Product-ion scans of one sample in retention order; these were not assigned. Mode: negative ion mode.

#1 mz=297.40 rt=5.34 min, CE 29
m/z 295.28,"2"|280.26,"18"|279.18,"100"|261.00,"2"|253.31,"2"|251.25,"1"|172.06,"8"|171.05,"93"|155.05,"10"|126.96,"1".

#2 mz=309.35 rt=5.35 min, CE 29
m/z 309.28,"38"|291.16,"9"|281.17,"1"|277.18,"2"|276.03,"2"|265.23,"3"|208.91,"2"|171.15,"1"|122.93,"7"|96.71,"100".

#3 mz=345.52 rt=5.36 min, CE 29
m/z 332.42,"8"|331.37,"33"|327.35,"2"|314.32,"22"|313.31,"100".

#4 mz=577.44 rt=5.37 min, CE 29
m/z 541.50,"4"|317.08,"7"|300.16,"9"|299.01,"88"|278.12,"3"|277.18,"14"|226.02,"7"|224.99,"100"|207.04,"7"|164.91,"5".

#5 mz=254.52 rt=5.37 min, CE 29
m/z 254.35,"100"|235.31,"1"|234.41,"25"|233.33,"4"|211.26,"1".

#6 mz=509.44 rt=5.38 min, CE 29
m/z 255.37,"3"|254.34,"100"|253.35,"4".

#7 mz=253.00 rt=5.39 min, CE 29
m/z 253.35,"50"|252.74,"21"|236.09,"5"|234.26,"100"|233.27,"18"|232.31,"10"|166.61,"4".

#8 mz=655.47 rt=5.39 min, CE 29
m/z 500.31,"6"|499.37,"25"|486.37,"6"|485.36,"23"|418.21,"14"|417.28,"100"|261.03,"5"|255.33,"7"|247.03,"6"|187.01,"4".

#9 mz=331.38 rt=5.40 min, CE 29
m/z 331.29,"29"|314.31,"23"|313.31,"100".

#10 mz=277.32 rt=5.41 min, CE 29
m/z 275.27,"32"|260.27,"8"|259.16,"34"|257.26,"4"|234.15,"19"|233.13,"100"|219.06,"1"|205.04,"1"|179.11,"5"|82.91,"1".

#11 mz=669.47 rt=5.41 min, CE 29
m/z 500.54,"12"|499.46,"50"|432.30,"18"|431.27,"100"|413.20,"3"|261.10,"9"|256.21,"2"|255.12,"9"|243.07,"5"|187.06,"2".

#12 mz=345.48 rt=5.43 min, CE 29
m/z 332.21,"9"|331.24,"31"|327.37,"2"|314.29,"22"|313.32,"100".

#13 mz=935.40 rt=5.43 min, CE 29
m/z 675.21,"35"|657.16,"100"|565.31,"4"|415.42,"4"|397.18,"34"|379.07,"52"|305.18,"3"|301.11,"2"|287.10,"2"|277.35,"24".

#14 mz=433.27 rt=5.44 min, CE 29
m/z 416.32,"2"|415.29,"6"|389.39,"2"|170.83,"8"|153.90,"3"|152.79,"100"|150.98,"1".

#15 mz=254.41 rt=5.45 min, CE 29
m/z 254.37,"73"|237.18,"9"|236.21,"18"|235.29,"100"|234.67,"19"|233.30,"4"|222.28,"4"|209.24,"3"|179.00,"5"|82.68,"5".

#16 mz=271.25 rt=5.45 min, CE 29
m/z 253.22,"3"|226.19,"14"|225.19,"100".

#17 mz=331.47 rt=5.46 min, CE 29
m/z 331.37,"30"|314.29,"24"|313.32,"100".

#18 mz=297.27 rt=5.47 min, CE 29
m/z 281.02,"17"|280.29,"16"|279.27,"71"|278.25,"100"|253.20,"10"|252.18,"9"|251.16,"17"|225.20,"26"|170.95,"13"|170.07,"11".

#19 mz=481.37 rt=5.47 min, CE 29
m/z 425.35,"3"|410.37,"11"|409.39,"100"|253.18,"4"|245.02,"15"|152.98,"2".

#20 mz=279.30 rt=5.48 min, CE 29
m/z 279.23,"3"|276.19,"3"|262.17,"20"|261.18,"100"|259.35,"7"|248.25,"2"|235.24,"2"|234.03,"1"|205.05,"1"|82.94,"3".

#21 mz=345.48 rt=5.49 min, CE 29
m/z 332.19,"8"|331.29,"33"|327.21,"2"|314.24,"23"|313.30,"100".

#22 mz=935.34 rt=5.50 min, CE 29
m/z 675.24,"29"|657.18,"100"|565.34,"2"|415.37,"4"|397.24,"28"|379.09,"50"|361.09,"2"|305.13,"2"|287.02,"2"|277.34,"21".

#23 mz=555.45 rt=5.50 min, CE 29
m/z 541.16,"4"|540.12,"6"|317.10,"5"|300.19,"7"|299.08,"72"|255.25,"11"|225.97,"7"|224.95,"100"|206.97,"7"|164.86,"6".

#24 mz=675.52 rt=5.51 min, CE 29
m/z 415.21,"29"|397.08,"100"|305.13,"6"|287.03,"4"|277.26,"3"|235.11,"5".

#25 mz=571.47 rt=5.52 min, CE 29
m/z 392.30,"15"|391.22,"90"|333.12,"3"|316.13,"5"|314.99,"68"|256.09,"15"|255.13,"100"|242.00,"4"|240.93,"55"|222.83,"4".

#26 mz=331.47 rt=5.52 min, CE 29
m/z 331.28,"29"|314.22,"24"|313.23,"100".

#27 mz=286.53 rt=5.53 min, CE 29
m/z 286.40,"35"|271.21,"7"|269.27,"8"|267.50,"7"|266.43,"45"|245.22,"8"|243.24,"7"|240.21,"22"|239.10,"100"|148.88,"8".

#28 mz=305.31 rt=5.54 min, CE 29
m/z 287.11,"100"|269.19,"1"|261.24,"2".

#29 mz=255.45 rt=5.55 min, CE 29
m/z 255.25,"100"|238.35,"2"|237.15,"8".

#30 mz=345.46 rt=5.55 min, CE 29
m/z 332.33,"9"|331.33,"31"|327.21,"1"|314.21,"25"|313.23,"100".

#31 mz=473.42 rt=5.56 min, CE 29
m/z 473.46,"100"|459.51,"4"|458.39,"18"|457.38,"16"|444.43,"2"|443.42,"3"|416.43,"1"|267.04,"5"|206.06,"3"|205.02,"17".

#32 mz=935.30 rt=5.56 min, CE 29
m/z 675.24,"32"|657.10,"100"|565.30,"3"|473.28,"2"|415.23,"4"|397.23,"26"|379.14,"47"|361.14,"2"|287.14,"2"|277.35,"22".

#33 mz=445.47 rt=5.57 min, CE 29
m/z 428.36,"6"|427.35,"16"|416.40,"13"|415.35,"42"|332.32,"5"|331.24,"22"|314.26,"21"|313.32,"100"|295.33,"5"|191.00,"14".

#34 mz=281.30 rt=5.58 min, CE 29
m/z 281.13,"100"|279.51,"4"|265.27,"5"|264.37,"12"|263.17,"52"|261.23,"5"|250.88,"4"|237.63,"5"|236.73,"4"|218.77,"3".

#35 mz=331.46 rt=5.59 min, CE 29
m/z 331.29,"31"|314.30,"24"|313.23,"100".

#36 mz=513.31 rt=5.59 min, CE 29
m/z 277.21,"100"|253.13,"9"|235.08,"1".

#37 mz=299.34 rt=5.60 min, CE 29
m/z 299.25,"3"|283.02,"5"|282.22,"8"|281.28,"19"|280.30,"22"|270.93,"3"|254.35,"11"|253.23,"100"|239.19,"5"|171.06,"3".

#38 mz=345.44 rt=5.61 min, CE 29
m/z 332.30,"9"|331.22,"35"|327.37,"1"|314.29,"21"|313.29,"100".

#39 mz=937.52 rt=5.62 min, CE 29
m/z 908.61,"21"|907.66,"100"|905.46,"5"|657.27,"4"|628.24,"4"|611.43,"1"|555.23,"28"|540.25,"2"|497.31,"3"|379.05,"2".

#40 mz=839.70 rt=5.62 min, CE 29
m/z 579.45,"3"|577.34,"2"|562.36,"17"|561.29,"69"|560.31,"27"|559.25,"100"|279.23,"2"|277.13,"1".

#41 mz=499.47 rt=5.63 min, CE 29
m/z 262.06,"6"|261.04,"83"|256.29,"11"|255.23,"100"|244.10,"5"|242.96,"49"|225.05,"1"|188.17,"1"|187.10,"17"|169.00,"3".

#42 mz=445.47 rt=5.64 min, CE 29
m/z 428.43,"6"|427.46,"17"|416.49,"14"|415.42,"42"|332.36,"5"|331.21,"23"|314.23,"21"|313.26,"100"|295.35,"6"|190.96,"12".

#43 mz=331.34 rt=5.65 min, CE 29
m/z 331.24,"30"|314.24,"23"|313.23,"100".

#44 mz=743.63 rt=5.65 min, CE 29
m/z 743.76,"15"|741.71,"18"|505.32,"24"|487.22,"30"|414.39,"7"|413.21,"52"|278.23,"13"|277.23,"86"|256.20,"14"|255.17,"100".

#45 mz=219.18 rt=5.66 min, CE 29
m/z 219.09,"100"|190.13,"4"|176.04,"8"|162.12,"10"|161.15,"3"|147.99,"12"|146.92,"6"|135.03,"4"|133.94,"13"|132.96,"29".

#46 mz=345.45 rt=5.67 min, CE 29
m/z 332.32,"9"|331.23,"31"|327.36,"1"|314.23,"23"|313.27,"100".

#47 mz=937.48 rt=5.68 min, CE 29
m/z 908.53,"11"|907.56,"100"|905.47,"5"|628.39,"4"|627.49,"1"|611.29,"1"|555.30,"30"|540.31,"3"|497.25,"3"|482.22,"1".

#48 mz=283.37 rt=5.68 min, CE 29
m/z 283.24,"100"|268.19,"2"|266.19,"16"|265.15,"77"|264.35,"5"|253.33,"2"|252.06,"2"|239.19,"6"|209.17,"23"|208.25,"3".

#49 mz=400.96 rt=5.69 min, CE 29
m/z 400.77,"43"|385.24,"26"|383.26,"69"|382.33,"39"|356.93,"63"|338.09,"34"|311.15,"36"|283.35,"100"|280.24,"26"|254.26,"40".

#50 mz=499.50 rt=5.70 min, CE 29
m/z 262.05,"6"|261.09,"76"|256.26,"11"|255.21,"100"|244.10,"3"|243.14,"45"|188.10,"2"|187.06,"18"|168.96,"3".

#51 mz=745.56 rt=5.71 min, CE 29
m/z 507.36,"19"|489.21,"27"|415.22,"45"|413.27,"9"|280.26,"13"|279.17,"90"|278.33,"10"|277.23,"23"|256.31,"17"|255.20,"100".

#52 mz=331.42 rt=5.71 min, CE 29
m/z 331.23,"31"|314.34,"21"|313.37,"100".

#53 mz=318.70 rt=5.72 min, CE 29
m/z 318.47,"100"|299.47,"34"|298.40,"99"|297.42,"14"|289.36,"1"|285.29,"11"|269.09,"2".

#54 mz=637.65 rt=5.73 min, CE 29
m/z 506.39,"3"|505.35,"8"|339.50,"1"|319.37,"5"|318.49,"100"|317.81,"18".

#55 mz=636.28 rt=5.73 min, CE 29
m/z 617.30,"1"|505.38,"3"|398.28,"2"|367.35,"3"|319.50,"1"|318.53,"48"|317.49,"100"|316.59,"50"|315.53,"6"|281.38,"4".

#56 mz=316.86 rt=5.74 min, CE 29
m/z 316.53,"42"|313.37,"1"|298.52,"4"|297.44,"100"|296.57,"27"|285.41,"3"|284.27,"2"|273.13,"4"|256.21,"1"|247.30,"2".

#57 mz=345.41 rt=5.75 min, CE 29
m/z 332.28,"10"|331.26,"34"|327.39,"1"|314.28,"22"|313.33,"100".

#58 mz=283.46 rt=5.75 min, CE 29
m/z 283.33,"100"|266.24,"20"|265.29,"63"|256.04,"1"|251.10,"1"|239.33,"4"|237.32,"2"|220.01,"1"|208.89,"2"|169.01,"2".

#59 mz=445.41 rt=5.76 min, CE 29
m/z 428.41,"5"|427.30,"15"|416.41,"13"|415.44,"40"|332.26,"5"|331.26,"22"|314.22,"21"|313.18,"100"|295.36,"6"|190.89,"13".

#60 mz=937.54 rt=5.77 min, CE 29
m/z 908.57,"25"|907.55,"100"|905.61,"6"|904.93,"1"|629.36,"1"|628.28,"5"|611.29,"1"|555.31,"42"|540.36,"3"|497.32,"3".

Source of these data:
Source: Nicotiana tabacum
Run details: strain: White Burley; method: LC-MS negative ion mode, Thermo LTQ; material: leaf
Study: M-CMV infected Nicotiana tabacum
